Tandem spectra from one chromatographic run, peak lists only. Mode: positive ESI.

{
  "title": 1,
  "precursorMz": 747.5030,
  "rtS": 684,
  "productMz": [101.0584, 125.0820, 184.0740, 234.0894, 241.2047, 251.0902, 269.2275, 270.1030, 271.1009, 310.1412, 310.1657, 361.2680, 390.2851, 605.5472, 632.4060, 688.5085, 703.4706, 709.2582, 744.5336, 745.5451, 745.7003, 747.4972],
  "relInt": [10, 11, 46, 13, 11, 25, 11, 9, 10, 10, 11, 16, 10, 16, 12, 11, 14, 15, 15, 17, 13, 100]
}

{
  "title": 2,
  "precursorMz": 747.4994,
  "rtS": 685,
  "productMz": [120.9648, 177.8197, 251.0906, 252.0984, 253.0789, 254.0821, 359.2610, 361.2680, 362.2552, 387.2877, 603.5335, 604.5396, 605.5621, 606.6326, 687.4745, 688.5024, 706.4944, 710.2758, 743.5336, 744.5317, 745.5411, 747.5029],
  "relInt": [9, 10, 23, 13, 12, 10, 28, 20, 10, 14, 10, 14, 13, 11, 17, 13, 10, 11, 13, 25, 19, 100]
}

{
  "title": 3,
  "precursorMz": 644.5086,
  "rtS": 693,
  "productMz": [123.0999, 132.1023, 133.0957, 176.1802, 183.0674, 195.0667, 210.0796, 211.0609, 213.0763, 222.1590, 229.0779, 244.0596, 253.0725, 271.0912, 309.1269, 349.2313, 363.1777, 391.2863, 392.2869, 423.2047, 475.3055, 535.3217],
  "relInt": [26, 33, 27, 22, 24, 40, 21, 100, 83, 21, 26, 25, 32, 23, 22, 25, 21, 22, 30, 21, 46, 46]
}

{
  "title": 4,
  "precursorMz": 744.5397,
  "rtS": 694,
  "productMz": [147.8583, 184.0742, 223.1007, 233.0815, 248.0851, 251.0924, 251.1292, 252.0980, 269.1033, 270.1057, 271.1187, 308.1513, 311.1141, 381.2217, 575.3658, 605.5644, 635.3707, 684.5112, 687.4767, 688.4800, 742.5251, 744.5385],
  "relInt": [8, 17, 9, 8, 7, 98, 9, 19, 100, 16, 10, 7, 12, 9, 11, 9, 7, 8, 24, 11, 12, 25]
}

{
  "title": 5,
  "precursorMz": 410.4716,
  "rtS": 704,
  "productMz": [85.0664, 107.0909, 115.0848, 132.1046, 138.9821, 149.1301, 156.1486, 163.1487, 186.0264, 186.2253, 188.1553, 189.1327, 203.1506, 219.1354, 258.3140, 260.7639, 280.3028, 393.2892, 402.7594, 408.3116, 408.4209, 410.4750],
  "relInt": [7, 6, 6, 7, 9, 7, 7, 8, 7, 9, 7, 7, 7, 7, 7, 8, 7, 6, 6, 6, 6, 100]
}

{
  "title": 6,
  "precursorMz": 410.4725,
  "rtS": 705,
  "productMz": [83.0870, 95.0883, 119.0898, 121.1039, 132.0817, 136.1239, 141.1489, 148.1268, 161.1334, 177.0890, 186.2259, 214.2516, 229.1221, 242.2935, 251.2008, 252.2741, 263.1479, 289.2558, 312.3259, 408.3337, 408.4262, 410.4738],
  "relInt": [10, 11, 12, 11, 11, 12, 13, 13, 13, 14, 11, 11, 11, 11, 11, 16, 11, 14, 13, 11, 11, 100]
}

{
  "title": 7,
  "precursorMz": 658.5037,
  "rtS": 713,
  "productMz": [115.0891, 133.0660, 151.0768, 161.0635, 179.0733, 181.0837, 207.0665, 225.0774, 226.0788, 243.0885, 337.1997, 377.1962, 489.3237, 544.3663, 546.3755, 547.3795, 549.3387, 550.3467, 601.4479, 656.4820, 658.5000],
  "relInt": [4, 4, 4, 5, 5, 8, 20, 100, 7, 14, 6, 5, 11, 5, 18, 4, 24, 5, 6, 6, 58]
}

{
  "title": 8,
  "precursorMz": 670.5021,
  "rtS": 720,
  "productMz": [124.0888, 153.1056, 167.0996, 175.1314, 177.0914, 177.1602, 243.1781, 293.2075, 305.2870, 333.1097, 363.2320, 402.3004, 446.2497, 558.3829, 559.3805, 560.4096, 660.9116, 667.3662, 667.4114, 668.4119, 668.5547, 670.4976],
  "relInt": [15, 12, 14, 12, 13, 13, 15, 13, 12, 13, 11, 12, 22, 24, 16, 11, 12, 12, 24, 24, 19, 100]
}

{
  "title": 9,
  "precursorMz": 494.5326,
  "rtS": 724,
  "productMz": [95.0868, 97.1025, 101.8532, 102.0962, 109.0687, 116.1107, 130.1266, 135.1192, 151.1469, 156.1785, 163.1508, 175.1122, 179.1105, 242.2508, 242.2939, 243.2529, 251.2040, 270.2801, 270.3148, 271.2778, 397.3524, 494.5355],
  "relInt": [5, 5, 4, 4, 4, 4, 4, 4, 9, 4, 4, 4, 5, 11, 6, 4, 4, 4, 7, 4, 4, 100]
}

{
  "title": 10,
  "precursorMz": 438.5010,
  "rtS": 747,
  "productMz": [94.0637, 101.0713, 106.0689, 125.1322, 161.0602, 174.0939, 181.1219, 217.1916, 227.2243, 236.2109, 251.2417, 270.3260, 284.2972, 305.2351, 316.0608, 339.1633, 341.2936, 345.3119, 411.2369, 424.3849, 436.2662, 438.5031],
  "relInt": [10, 12, 14, 19, 10, 11, 12, 10, 11, 12, 11, 12, 17, 10, 11, 11, 12, 11, 14, 12, 19, 100]
}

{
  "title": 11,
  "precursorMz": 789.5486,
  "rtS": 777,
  "productMz": [125.0010, 151.0783, 155.0624, 175.1315, 184.0732, 184.1008, 189.0834, 208.1131, 236.9568, 237.1068, 255.2368, 261.0752, 279.0826, 280.0764, 283.1520, 297.1052, 333.1497, 353.1536, 433.1769, 730.5353, 755.4754, 789.5458],
  "relInt": [11, 15, 10, 14, 22, 10, 12, 22, 13, 13, 16, 12, 11, 12, 12, 11, 13, 10, 11, 18, 11, 100]
}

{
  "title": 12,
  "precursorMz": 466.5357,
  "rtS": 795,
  "productMz": [84.9601, 137.1066, 155.0376, 160.0953, 166.0990, 179.0198, 184.0745, 214.2457, 215.0990, 216.0271, 239.9928, 242.2871, 244.1122, 246.0914, 255.9964, 272.1360, 302.1588, 309.9135, 314.1622, 346.9649, 398.1725, 466.5351],
  "relInt": [6, 4, 6, 4, 4, 4, 11, 4, 4, 4, 5, 10, 6, 4, 5, 4, 7, 5, 5, 4, 5, 100]
}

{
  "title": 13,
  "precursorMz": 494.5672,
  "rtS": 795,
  "productMz": [116.0763, 133.1025, 165.1218, 166.1041, 176.0850, 183.9336, 184.0759, 239.2296, 241.0502, 269.0231, 270.2798, 271.1597, 271.9917, 291.1112, 310.2530, 316.8775, 363.2169, 379.0627, 417.7930, 441.8167, 492.1827, 494.5681],
  "relInt": [8, 7, 9, 8, 8, 7, 32, 7, 8, 7, 7, 7, 8, 8, 7, 9, 8, 7, 7, 9, 8, 100]
}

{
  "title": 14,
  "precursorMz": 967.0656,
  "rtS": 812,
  "productMz": [140.0690, 152.9358, 165.1650, 203.1020, 215.1443, 221.0045, 387.1783, 606.5289, 683.7278, 723.0477, 728.0809, 772.4625, 777.2932, 831.3555, 834.8439, 845.3761, 888.7043, 922.0106, 923.0001, 924.0297, 927.1255, 945.6781],
  "relInt": [11, 12, 11, 16, 15, 11, 12, 11, 14, 19, 17, 22, 12, 14, 12, 16, 16, 100, 22, 11, 14, 18]
}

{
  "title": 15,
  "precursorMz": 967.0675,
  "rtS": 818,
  "productMz": [116.9753, 130.9940, 229.8925, 248.9270, 252.9298, 290.9142, 297.9233, 376.2037, 504.6924, 714.2180, 734.7526, 758.3455, 765.9076, 804.5736, 829.0303, 844.0301, 854.5734, 922.0104, 922.1183, 923.0048, 924.0073, 956.7811],
  "relInt": [7, 7, 7, 8, 7, 7, 6, 6, 8, 6, 6, 7, 7, 6, 7, 10, 9, 100, 7, 33, 14, 6]
}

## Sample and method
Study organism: Pseudomonas aeruginosa group
Mass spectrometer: maXis
Run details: health: cystic fibrosis; material: sputum (uncultured)
Title: WinCF pH Experiments
